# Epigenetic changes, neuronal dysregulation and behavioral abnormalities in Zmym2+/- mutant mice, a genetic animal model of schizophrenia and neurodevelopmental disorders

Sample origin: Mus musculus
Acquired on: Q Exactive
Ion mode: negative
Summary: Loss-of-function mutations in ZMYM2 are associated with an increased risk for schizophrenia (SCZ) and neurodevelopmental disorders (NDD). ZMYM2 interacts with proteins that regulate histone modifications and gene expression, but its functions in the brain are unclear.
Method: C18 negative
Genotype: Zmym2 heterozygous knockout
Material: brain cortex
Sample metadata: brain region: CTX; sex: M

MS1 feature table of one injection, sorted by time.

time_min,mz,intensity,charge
0.87,316.034,5.8e5,-
0.87,496.986,4.8e5,-
0.87,401.025,4.6e5,-
0.87,587.016,4.6e5,-
0.87,517.036,3.5e5,-
0.87,259.004,3.5e5,-
0.87,217.083,3.2e5,-
0.87,446.020,3.0e5,-
0.87,771.807,2.9e5,-
0.88,298.993,1.1e6,-
0.88,341.004,8.1e5,-
0.88,268.971,6.6e5,-
0.88,163.986,6.5e5,-
0.88,599.017,5.9e5,-
0.88,282.038,4.7e5,-
0.88,170.046,4.1e5,-
0.88,288.949,2.3e6,-
0.88,138.980,2.2e6,-
0.88,549.061,1.8e6,-
0.88,447.030,1.8e6,-
0.88,484.903,1.7e6,-
0.88,169.994,1.6e6,-
0.88,163.025,1.2e6,-
0.88,333.049,1.1e6,-
0.88,359.003,8.4e5,-
0.88,504.052,7.2e5,-
0.88,526.996,6.8e5,-
0.88,696.821,6.5e5,-
0.88,458.947,6.4e5,-
0.88,349.054,6.3e5,-
0.88,579.072,6.2e5,-
0.88,294.927,5.6e5,-
0.88,415.004,5.3e5,-
0.88,279.038,5.3e5,-
0.88,609.869,5.3e5,-
0.88,287.052,4.9e5,-
0.88,282.962,4.1e5,-
0.88,308.978,3.8e5,-
0.88,396.970,3.5e5,-
0.88,181.984,3.3e5,-
0.88,415.040,3.1e5,-
0.88,394.955,2.8e5,-
0.88,207.014,2.4e6,-
0.88,398.025,2.0e6,-
0.88,208.976,1.9e6,-
0.88,241.011,1.9e6,-
0.88,510.858,1.7e6,-
0.88,152.996,1.3e6,-
0.88,362.050,1.3e6,-
0.88,175.037,1.3e6,-
0.88,548.978,1.2e6,-
0.88,94.981,1.0e6,-
0.88,323.028,9.7e5,-
0.88,444.032,8.3e5,-
0.88,525.018,8.1e5,-
0.88,174.053,8.0e5,-
0.88,431.036,7.4e5,-
0.88,541.033,5.5e5,-
0.88,320.977,4.9e5,-
0.88,354.983,4.6e5,-
0.88,455.979,4.4e5,-
0.88,173.979,4.2e5,-
0.88,226.967,4.0e5,-
0.88,191.028,3.8e5,-
0.88,177.048,3.0e5,-
0.88,694.892,3.0e5,-
0.88,173.734,2.8e5,-
0.88,195.950,2.7e5,-
0.89,211.001,2.3e6,-
0.89,174.048,2.2e6,-
0.89,136.891,1.1e6,-
0.89,298.023,1.0e6,-
0.89,544.923,9.6e5,-
0.89,303.050,8.3e5,-
0.89,302.533,8.2e5,-
0.89,507.887,5.4e5,-
0.89,79.957,5.4e5,-
0.89,630.816,5.2e5,-
0.89,304.982,4.8e5,-
0.89,506.884,4.6e5,-
0.89,164.986,4.4e5,-
0.89,518.967,4.0e5,-
0.89,194.955,4.0e5,-
0.89,294.989,4.0e5,-
0.89,412.869,3.9e5,-
0.89,196.971,3.7e5,-
0.89,174.349,3.4e5,-
0.89,202.965,3.4e5,-
0.89,425.080,3.3e5,-
0.89,174.102,3.3e5,-
0.89,744.760,2.8e5,-
0.89,310.103,2.7e5,-
0.89,174.033,2.1e6,-
0.89,348.970,1.3e6,-
0.89,174.051,1.0e6,-
0.89,267.971,9.2e5,-
0.89,250.950,7.4e5,-
0.89,268.983,6.6e5,-
0.89,598.844,6.4e5,-
0.89,174.019,5.6e5,-
